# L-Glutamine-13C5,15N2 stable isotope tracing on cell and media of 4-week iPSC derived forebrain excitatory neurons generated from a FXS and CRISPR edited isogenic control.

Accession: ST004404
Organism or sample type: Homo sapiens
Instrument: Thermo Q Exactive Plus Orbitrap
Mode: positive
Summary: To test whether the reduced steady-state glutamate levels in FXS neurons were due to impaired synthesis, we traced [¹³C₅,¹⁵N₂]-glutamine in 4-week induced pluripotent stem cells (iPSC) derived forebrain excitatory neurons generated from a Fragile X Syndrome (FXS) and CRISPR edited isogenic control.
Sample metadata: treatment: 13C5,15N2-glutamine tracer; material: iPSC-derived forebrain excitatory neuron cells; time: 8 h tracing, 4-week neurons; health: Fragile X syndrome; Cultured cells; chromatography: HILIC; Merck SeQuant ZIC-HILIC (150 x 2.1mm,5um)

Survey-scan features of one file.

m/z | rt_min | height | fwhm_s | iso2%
84.045 | 7.75 | 1.1e6 | 13 | -
74.097 | 7.77 | 5.4e6 | 8 | -
110.072 | 7.77 | 2.6e6 | 6 | -
88.076 | 7.80 | 3.8e6 | 14 | -
316.140 | 7.82 | 3.8e8 | 18 | 2
298.129 | 7.82 | 4.2e7 | 17 | 2
280.119 | 7.82 | 1.8e7 | 17 | -
315.143 | 7.82 | 5.2e6 | 18 | -
113.108 | 7.82 | 3.4e6 | 18 | -
309.129 | 7.82 | 3.2e6 | 18 | -
214.074 | 7.82 | 1.3e6 | 14 | -
338.122 | 7.84 | 1.7e7 | 21 | 2
315.136 | 7.84 | 8.6e6 | 17 | -
232.098 | 7.84 | 2.8e6 | 14 | -
310.126 | 7.84 | 2.0e6 | 17 | 11
354.095 | 7.84 | 1.3e6 | 24 | -
316.155 | 7.87 | 2.5e6 | 17 | -
316.165 | 7.87 | 1.1e6 | 17 | -
132.077 | 7.89 | 5.2e7 | 10 | 1
90.055 | 7.89 | 3.0e6 | 7 | -
106.087 | 7.91 | 2.7e6 | 18 | -
110.072 | 7.94 | 6.2e7 | 17 | -
162.097 | 7.94 | 5.7e6 | 17 | -
258.110 | 7.94 | 5.7e6 | 13 | -
74.061 | 7.94 | 5.6e6 | 7 | -
83.061 | 7.94 | 3.2e6 | 16 | -
178.059 | 7.94 | 2.7e6 | 16 | -
284.080 | 7.94 | 2.5e6 | 20 | 32
72.081 | 7.94 | 2.4e6 | 18 | -
297.057 | 7.94 | 1.7e6 | 13 | 11
115.088 | 7.94 | 1.3e6 | 14 | -
156.077 | 7.96 | 2.4e8 | 17 | -
136.077 | 7.96 | 5.6e6 | 10 | -
157.074 | 7.96 | 2.6e6 | 16 | -
95.061 | 7.96 | 2.3e6 | 17 | -
93.045 | 7.96 | 2.0e6 | 17 | -
180.087 | 7.96 | 1.7e6 | 31 | -
165.051 | 7.96 | 1.6e6 | 18 | -
385.150 | 7.96 | 1.1e6 | 11 | -
386.146 | 7.98 | 3.8e6 | 11 | -
